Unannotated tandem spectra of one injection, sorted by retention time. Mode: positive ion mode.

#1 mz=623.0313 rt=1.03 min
big peaks (over 30%)	623.033, 540.006, 477.990, 558.017
mid-size peaks (10 to 30%)	475.994, 393.970, 455.988, 415.973, 541.007, 413.978, 331.952
small peaks (up to 10%)	351.958, 289.943, 457.982, 287.946, 333.952, 478.989, 353.956

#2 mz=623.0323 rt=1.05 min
big peaks (over 30%)	540.006, 623.032, 477.989, 558.017
mid-size peaks (10 to 30%)	475.993, 393.971, 455.988, 413.976, 415.972, 331.954, 541.009
small peaks (up to 10%)	351.959, 289.943, 457.984, 353.957, 478.990, 395.965, 291.939

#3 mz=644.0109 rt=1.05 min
big peaks (over 30%)	644.009, 602.020
small peaks (up to 10%)	518.000, 340.032, 582.017, 239.068, 190.032, 641.501, 309.001, 330.944, 257.134, 242.983, 133.052

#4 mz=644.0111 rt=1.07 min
big peaks (over 30%)	644.017, 602.023
mid-size peaks (10 to 30%)	603.030, 639.971, 582.021
small peaks (up to 10%)	373.976, 641.014, 466.209, 293.161, 622.031, 542.004, 375.074, 518.011, 521.990, 206.970, 242.928, 257.079, 291.997

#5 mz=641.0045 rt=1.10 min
big peaks (over 30%)	602.020
mid-size peaks (10 to 30%)	603.016, 641.007, 637.975, 540.003
small peaks (up to 10%)	622.039, 604.034, 540.246, 231.024, 349.086, 267.123, 423.161, 470.107, 250.975, 221.046, 499.183, 582.007

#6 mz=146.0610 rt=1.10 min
big peaks (over 30%)	146.061
mid-size peaks (10 to 30%)	118.068
small peaks (up to 10%)	119.069, 104.049, 103.054, 117.055, 141.021, 116.051, 96.075

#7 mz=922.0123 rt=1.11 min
big peaks (over 30%)	922.006
mid-size peaks (10 to 30%)	622.030
small peaks (up to 10%)	299.124, 275.081, 298.152, 590.841, 219.097, 143.113, 593.745, 317.090, 392.120, 261.108, 303.072, 309.179, 215.034, 257.065, 820.053, 229.142

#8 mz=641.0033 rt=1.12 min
big peaks (over 30%)	602.029
mid-size peaks (10 to 30%)	603.013, 582.009, 540.007, 641.008
small peaks (up to 10%)	518.002, 622.037, 604.030, 455.985, 284.072, 617.983, 619.978, 580.712, 190.050, 437.114, 480.275, 445.067, 400.214

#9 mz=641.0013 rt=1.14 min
big peaks (over 30%)	602.022, 641.006
mid-size peaks (10 to 30%)	603.024
small peaks (up to 10%)	361.083, 257.048, 478.864, 517.901, 378.957, 126.056, 582.016, 578.277, 157.120, 622.028, 355.198

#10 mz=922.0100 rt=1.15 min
big peaks (over 30%)	922.022
mid-size peaks (10 to 30%)	694.164
small peaks (up to 10%)	622.029, 602.023, 535.152, 727.860, 701.946, 199.069, 161.122, 431.074, 731.568, 205.069, 303.121, 322.008, 507.197, 289.056

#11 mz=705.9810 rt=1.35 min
big peaks (over 30%)	644.010, 602.026, 705.986
mid-size peaks (10 to 30%)	645.010
small peaks (up to 10%)	603.015, 686.963, 458.991, 538.005, 582.017, 622.039, 685.983, 165.017, 468.301, 595.963, 209.127, 703.989, 596.973, 601.921

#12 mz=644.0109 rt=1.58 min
big peaks (over 30%)	644.009, 602.017
small peaks (up to 10%)	603.021, 420.091, 604.024, 599.951, 455.998, 522.000, 478.001, 582.014, 286.941, 395.933, 637.964, 330.212, 248.989, 414.006, 562.004, 359.247

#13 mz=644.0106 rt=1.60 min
big peaks (over 30%)	644.012, 602.021
mid-size peaks (10 to 30%)	582.022, 518.007, 603.028, 455.984
small peaks (up to 10%)	206.965, 639.984, 538.004, 519.994, 637.986, 371.961, 393.971, 265.952, 540.018, 156.060, 521.990, 391.977

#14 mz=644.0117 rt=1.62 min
big peaks (over 30%)	644.016, 602.030
mid-size peaks (10 to 30%)	582.027, 603.032, 601.947, 619.959
small peaks (up to 10%)	103.008, 497.998, 280.699, 622.013, 337.947, 540.019, 395.969, 641.019, 308.114, 118.008, 393.970, 557.944

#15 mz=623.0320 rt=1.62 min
big peaks (over 30%)	623.033, 540.006, 477.989, 558.016
mid-size peaks (10 to 30%)	475.994, 393.970, 455.987, 413.978, 415.973, 541.009, 331.954
small peaks (up to 10%)	351.962, 457.985, 289.944, 395.966, 269.937, 353.955, 478.989

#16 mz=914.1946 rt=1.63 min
big peaks (over 30%)	293.171
mid-size peaks (10 to 30%)	291.155, 294.179
small peaks (up to 10%)	295.186, 644.007, 287.067, 293.099, 462.986, 136.078, 366.939, 392.933, 622.033, 291.194, 296.186, 295.137, 130.090, 644.199, 372.688

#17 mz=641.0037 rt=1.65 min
big peaks (over 30%)	602.028, 603.025
mid-size peaks (10 to 30%)	582.027, 540.006, 518.000, 538.004
small peaks (up to 10%)	601.896, 622.036, 604.033, 354.939, 321.099, 477.950, 637.964, 179.001, 579.223, 334.020, 264.083, 123.997

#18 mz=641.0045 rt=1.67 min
big peaks (over 30%)	602.022
mid-size peaks (10 to 30%)	539.998, 603.028
small peaks (up to 10%)	300.983, 637.973, 582.022, 518.009, 604.027, 426.029, 352.938, 413.275, 453.180

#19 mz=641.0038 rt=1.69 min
big peaks (over 30%)	602.023
mid-size peaks (10 to 30%)	603.022, 582.028
small peaks (up to 10%)	641.009, 637.965, 540.004, 541.005, 482.948, 353.188

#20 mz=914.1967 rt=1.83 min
big peaks (over 30%)	293.171, 644.022, 291.155, 293.096
mid-size peaks (10 to 30%)	294.174, 295.163, 293.041, 331.212
small peaks (up to 10%)	622.022, 246.081, 266.010, 292.161, 624.046, 706.976, 296.096, 294.101, 427.095, 728.719

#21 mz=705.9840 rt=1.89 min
big peaks (over 30%)	644.008, 705.980, 602.027
small peaks (up to 10%)	645.010, 685.961, 622.029, 540.004, 665.952, 611.188, 582.009, 685.998, 311.152, 556.982, 646.037, 603.037, 351.035, 415.978, 657.985

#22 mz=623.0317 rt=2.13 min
big peaks (over 30%)	623.032, 540.006, 477.990
mid-size peaks (10 to 30%)	558.017, 475.992, 455.987, 393.970, 413.977, 415.973, 541.008
small peaks (up to 10%)	331.954, 351.960, 457.982, 289.942, 478.986, 353.956, 395.965, 287.949

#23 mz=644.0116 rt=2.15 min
big peaks (over 30%)	644.008, 602.022
mid-size peaks (10 to 30%)	603.020, 639.964, 582.017
small peaks (up to 10%)	455.982, 318.967, 164.924, 637.977, 540.999, 145.020, 562.003, 601.954, 539.994, 382.158, 204.044, 501.995, 520.003

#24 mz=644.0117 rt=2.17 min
big peaks (over 30%)	644.008, 602.024
mid-size peaks (10 to 30%)	603.015, 518.011, 582.005, 455.975, 561.996, 542.006
small peaks (up to 10%)	521.985, 617.971, 393.959, 323.996, 540.004, 639.981, 206.977, 335.118, 99.993, 641.977

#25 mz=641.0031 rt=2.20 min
big peaks (over 30%)	602.023
mid-size peaks (10 to 30%)	603.007
small peaks (up to 10%)	641.009, 582.017, 401.224, 518.003, 480.007

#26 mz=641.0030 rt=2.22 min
big peaks (over 30%)	602.023
mid-size peaks (10 to 30%)	603.025
small peaks (up to 10%)	641.002, 582.017, 637.981, 518.001, 521.993, 521.098, 455.998, 336.942, 617.956, 493.082

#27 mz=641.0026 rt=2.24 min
big peaks (over 30%)	602.023
mid-size peaks (10 to 30%)	641.006, 603.030, 539.998
small peaks (up to 10%)	601.950, 192.065, 582.014, 383.054, 303.106, 562.000, 331.955, 244.128, 540.997, 630.983

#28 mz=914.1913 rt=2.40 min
big peaks (over 30%)	293.170, 291.158, 644.008
mid-size peaks (10 to 30%)	294.174, 292.157
small peaks (up to 10%)	343.081, 594.615, 450.183, 645.008, 482.995, 677.986, 685.200, 295.144, 473.109, 542.075, 351.125, 467.223, 295.185

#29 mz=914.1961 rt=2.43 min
big peaks (over 30%)	293.173
mid-size peaks (10 to 30%)	291.155, 644.013, 294.175, 295.186

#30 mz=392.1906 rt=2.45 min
big peaks (over 30%)	234.076, 392.191, 120.083
mid-size peaks (10 to 30%)	114.103, 333.144, 364.195, 206.081, 166.047, 160.079, 216.067, 375.170
small peaks (up to 10%)	199.032, 245.135, 196.065, 119.052, 119.073, 217.133, 242.098

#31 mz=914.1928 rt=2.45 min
big peaks (over 30%)	293.172
mid-size peaks (10 to 30%)	644.012, 291.159, 294.178, 295.184
small peaks (up to 10%)	292.162

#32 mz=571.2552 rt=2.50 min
big peaks (over 30%)	301.073, 293.172
mid-size peaks (10 to 30%)	294.173, 302.078, 226.027
small peaks (up to 10%)	146.066, 295.127, 291.155, 241.103

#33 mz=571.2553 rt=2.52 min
big peaks (over 30%)	301.072, 293.172
mid-size peaks (10 to 30%)	302.078
small peaks (up to 10%)	303.070, 294.172, 291.161, 213.125

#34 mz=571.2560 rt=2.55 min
big peaks (over 30%)	301.072, 293.171
mid-size peaks (10 to 30%)	302.075, 294.173
small peaks (up to 10%)	303.065, 226.026

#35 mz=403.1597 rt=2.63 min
big peaks (over 30%)	220.097
mid-size peaks (10 to 30%)	213.073, 221.101
small peaks (up to 10%)	224.055, 144.103, 178.051, 258.087

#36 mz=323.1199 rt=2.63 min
big peaks (over 30%)	178.050
mid-size peaks (10 to 30%)	179.052, 206.045
small peaks (up to 10%)	191.082, 307.139, 219.097, 173.127, 137.101, 145.099, 178.018, 157.057, 321.115, 173.046, 222.041, 177.073, 205.040, 183.080, 198.090

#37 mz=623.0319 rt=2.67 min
big peaks (over 30%)	540.006, 623.032, 477.990, 558.017
mid-size peaks (10 to 30%)	475.994, 393.971, 455.987, 413.976, 415.974, 331.954, 541.008
small peaks (up to 10%)	457.984, 351.959, 289.944, 478.987, 353.956, 395.966, 291.939

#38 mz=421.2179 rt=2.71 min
big peaks (over 30%)	262.128, 144.103
mid-size peaks (10 to 30%)	220.099, 244.117, 98.094, 263.132
small peaks (up to 10%)	419.162, 145.106, 260.052, 264.135, 197.135, 405.198, 178.050, 272.169, 401.160, 221.100, 197.052, 133.049

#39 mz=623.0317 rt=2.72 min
big peaks (over 30%)	540.007, 623.034, 477.990, 558.017
mid-size peaks (10 to 30%)	393.971, 475.995, 455.987, 413.976, 415.972, 331.953, 541.008
small peaks (up to 10%)	351.959, 289.944, 457.983, 353.957, 287.947, 478.989, 559.020

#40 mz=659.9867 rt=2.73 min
big peaks (over 30%)	310.177, 213.124
mid-size peaks (10 to 30%)	237.134, 311.181, 602.019, 166.059, 192.078, 167.113, 377.196, 110.072, 350.220
small peaks (up to 10%)	116.072, 257.064, 305.143, 159.092, 261.131, 305.007, 251.142

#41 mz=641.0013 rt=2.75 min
big peaks (over 30%)	602.022
mid-size peaks (10 to 30%)	641.009, 213.123, 582.015, 293.164, 519.993, 375.122
small peaks (up to 10%)	193.159, 290.179, 470.137, 621.307, 407.222, 233.147, 226.161, 343.081, 503.180, 203.100, 266.093

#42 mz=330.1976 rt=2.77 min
big peaks (over 30%)	284.093, 237.136, 166.060
mid-size peaks (10 to 30%)	261.136, 285.093, 110.073, 116.074, 233.141, 279.144
small peaks (up to 10%)	178.051, 220.105, 213.128, 294.180, 251.146, 138.068, 221.111, 116.108, 107.049

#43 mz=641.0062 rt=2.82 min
big peaks (over 30%)	602.024, 213.125
mid-size peaks (10 to 30%)	293.181, 603.022, 359.926, 641.003, 540.008, 622.029, 365.147
small peaks (up to 10%)	292.176, 477.981, 411.134, 274.927, 393.963, 338.045, 236.067, 353.200, 399.195

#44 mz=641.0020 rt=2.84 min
big peaks (over 30%)	602.022
mid-size peaks (10 to 30%)	213.122, 641.002
small peaks (up to 10%)	603.029, 540.006, 562.049, 365.111, 582.017, 371.121, 406.652, 409.224, 406.162, 130.048, 304.122, 293.176, 341.196, 287.111, 361.160

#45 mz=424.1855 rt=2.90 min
big peaks (over 30%)	424.186, 220.097, 178.049
small peaks (up to 10%)	205.099, 204.089, 151.041, 221.102, 179.054, 188.076

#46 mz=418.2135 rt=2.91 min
big peaks (over 30%)	258.087
mid-size peaks (10 to 30%)	248.115, 279.147, 110.073
small peaks (up to 10%)	413.166, 259.092, 261.136, 233.142, 213.128, 376.193, 262.133, 377.199, 262.085, 286.082, 111.077

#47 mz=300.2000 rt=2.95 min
big peaks (over 30%)	216.122, 202.109, 123.118, 239.094, 149.061
mid-size peaks (10 to 30%)	102.097, 147.080, 144.106, 193.139, 242.139, 213.136, 159.116, 201.128, 101.078, 237.127, 204.113, 145.050, 268.152

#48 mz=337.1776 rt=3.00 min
big peaks (over 30%)	144.103, 220.098
small peaks (up to 10%)	221.098, 221.074, 142.090, 199.116, 116.075, 237.135, 177.070, 133.063, 133.095, 224.206, 277.183, 179.074, 220.057, 265.043, 123.118, 131.071

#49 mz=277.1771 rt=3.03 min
big peaks (over 30%)	236.055
mid-size peaks (10 to 30%)	277.178, 144.046, 237.060
small peaks (up to 10%)	109.065, 145.047, 265.055, 123.117, 130.069, 180.005

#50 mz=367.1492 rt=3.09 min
big peaks (over 30%)	208.060
mid-size peaks (10 to 30%)	190.051, 218.046
small peaks (up to 10%)	209.066, 178.047, 191.054

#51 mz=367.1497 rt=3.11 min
big peaks (over 30%)	208.060
mid-size peaks (10 to 30%)	190.050, 218.044
small peaks (up to 10%)	209.066, 151.040

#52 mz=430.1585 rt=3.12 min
big peaks (over 30%)	317.075
mid-size peaks (10 to 30%)	430.157, 300.047, 318.080
small peaks (up to 10%)	272.054, 204.065, 271.065, 299.064, 189.062

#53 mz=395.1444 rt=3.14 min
big peaks (over 30%)	236.057, 218.043, 192.064, 178.049, 234.109
mid-size peaks (10 to 30%)	219.047, 235.116, 201.125, 194.045, 393.179, 166.053, 255.100, 289.132, 237.051
small peaks (up to 10%)	217.119, 166.075, 143.084, 227.111

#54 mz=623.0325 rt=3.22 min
big peaks (over 30%)	540.006, 623.032, 477.989, 558.017
mid-size peaks (10 to 30%)	393.970, 475.992, 455.988, 413.977, 415.972, 331.954, 541.008
small peaks (up to 10%)	351.960, 457.983, 353.954, 289.943, 373.963, 290.927, 287.946

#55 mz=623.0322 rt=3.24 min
big peaks (over 30%)	540.006, 623.030, 477.988, 558.016
mid-size peaks (10 to 30%)	475.994, 393.971, 455.987, 413.976, 415.973, 541.007, 331.955
small peaks (up to 10%)	351.960, 289.944, 457.984, 478.988, 353.955, 269.937, 290.928

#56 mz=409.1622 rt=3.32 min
big peaks (over 30%)	234.113, 178.052, 407.201
mid-size peaks (10 to 30%)	407.168
small peaks (up to 10%)	235.123, 192.064, 159.117, 299.130, 287.156, 162.061, 157.103, 239.178, 231.141, 229.071, 318.174, 344.035, 103.056, 161.058

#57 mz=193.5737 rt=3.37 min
big peaks (over 30%)	182.063, 135.043, 131.089, 145.031, 148.015, 105.072
mid-size peaks (10 to 30%)	179.026, 154.034, 169.111, 145.103, 156.094, 173.061, 163.073, 184.070, 138.104, 156.045, 109.093, 142.058

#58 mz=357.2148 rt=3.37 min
big peaks (over 30%)	216.122, 202.107, 355.099, 316.036, 123.119
mid-size peaks (10 to 30%)	324.215, 288.038, 345.112, 159.064, 298.027, 329.118, 115.040, 203.110, 228.121, 346.109, 302.020, 330.119, 176.093

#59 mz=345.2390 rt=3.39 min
big peaks (over 30%)	114.129
mid-size peaks (10 to 30%)	175.119, 233.166, 120.081, 185.104, 261.159
small peaks (up to 10%)	115.131, 234.167, 288.207, 271.173, 116.072, 272.182

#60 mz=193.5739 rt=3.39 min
big peaks (over 30%)	182.064, 135.045
mid-size peaks (10 to 30%)	154.038, 173.063, 145.028, 136.034, 149.059, 190.052, 191.074, 143.089, 150.101, 143.970, 135.119
small peaks (up to 10%)	176.068

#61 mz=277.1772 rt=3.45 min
big peaks (over 30%)	277.179
mid-size peaks (10 to 30%)	133.105
small peaks (up to 10%)	122.110, 157.106, 97.997, 151.121, 122.036, 120.096, 175.160, 247.084, 128.068, 219.063, 102.074, 146.104, 95.088, 115.052, 275.171, 107.089

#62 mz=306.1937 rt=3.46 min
big peaks (over 30%)	132.102, 266.110, 226.085, 188.144, 96.080, 186.051, 252.045, 263.122, 146.117, 133.102, 161.137, 217.157, 254.113, 172.043, 110.099, 284.137, 291.116, 178.153

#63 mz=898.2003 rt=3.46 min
big peaks (over 30%)	277.177
mid-size peaks (10 to 30%)	644.008, 278.180

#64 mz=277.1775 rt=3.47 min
big peaks (over 30%)	277.176, 178.050, 166.051, 234.112
small peaks (up to 10%)	192.063, 123.045, 177.093, 171.121, 148.040, 120.085, 215.106, 161.135

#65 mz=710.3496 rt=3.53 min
big peaks (over 30%)	385.149, 248.092, 220.100, 213.125
mid-size peaks (10 to 30%)	498.238, 386.151, 499.238, 357.158, 399.148
small peaks (up to 10%)	470.235, 622.037, 221.098, 285.202, 343.117, 407.219, 333.161, 206.044, 358.167

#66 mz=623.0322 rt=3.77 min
big peaks (over 30%)	540.005, 623.031, 477.989, 558.018
mid-size peaks (10 to 30%)	475.993, 393.970, 455.988, 413.976, 415.973, 541.006, 331.953
small peaks (up to 10%)	351.960, 289.942, 457.983, 478.985, 269.938, 290.928

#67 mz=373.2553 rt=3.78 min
big peaks (over 30%)	373.256
small peaks (up to 10%)	317.217, 133.103, 202.110, 173.087, 345.984, 339.122, 296.089, 232.092, 165.044, 173.125, 228.909, 159.021, 135.004, 119.088, 245.926, 337.199, 291.197

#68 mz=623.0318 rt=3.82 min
big peaks (over 30%)	540.005, 623.031, 477.989, 558.016
mid-size peaks (10 to 30%)	393.969, 475.992, 455.986, 413.975, 415.972, 541.009, 331.954
small peaks (up to 10%)	351.960, 457.981, 478.990, 289.944, 395.965, 287.946, 290.927

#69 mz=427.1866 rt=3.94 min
big peaks (over 30%)	234.112, 266.082, 178.051
mid-size peaks (10 to 30%)	267.083, 192.067, 235.115
small peaks (up to 10%)	179.052, 264.066, 268.094

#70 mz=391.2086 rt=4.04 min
big peaks (over 30%)	391.206, 360.209
mid-size peaks (10 to 30%)	389.198, 373.198, 361.204
small peaks (up to 10%)	165.127, 202.113, 371.186, 246.074, 120.063, 173.130, 211.143, 159.118, 123.118, 301.107, 160.124, 237.149, 145.058

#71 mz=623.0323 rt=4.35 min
big peaks (over 30%)	540.006, 623.033, 477.990, 558.018
mid-size peaks (10 to 30%)	475.994, 393.971, 455.987, 413.978, 415.972, 541.009, 331.955
small peaks (up to 10%)	351.961, 289.943, 457.982, 353.956, 290.928, 478.989, 395.967

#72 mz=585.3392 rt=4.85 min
big peaks (over 30%)	216.123
mid-size peaks (10 to 30%)	371.215, 202.109, 159.064
small peaks (up to 10%)	217.126, 585.334, 176.091, 324.215, 372.221, 184.073, 123.119, 298.196, 558.022

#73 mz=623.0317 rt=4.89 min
big peaks (over 30%)	623.034, 540.007, 477.990, 558.018
mid-size peaks (10 to 30%)	475.994, 393.971, 455.987, 415.974, 413.977, 541.009, 331.955
small peaks (up to 10%)	351.959, 289.944, 457.984, 353.957, 290.928

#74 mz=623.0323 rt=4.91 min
big peaks (over 30%)	540.006, 623.032, 477.989, 558.016
mid-size peaks (10 to 30%)	393.970, 475.994, 455.987, 413.977, 415.971, 541.007, 331.952
small peaks (up to 10%)	351.960, 289.943, 353.957, 457.984, 291.939, 373.965, 290.926

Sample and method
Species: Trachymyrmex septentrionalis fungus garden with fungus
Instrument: maXis
Extract: dichloromethane-methanol 2:1
Method: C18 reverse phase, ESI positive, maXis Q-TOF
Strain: JKS1884
Material: fungus garden
Data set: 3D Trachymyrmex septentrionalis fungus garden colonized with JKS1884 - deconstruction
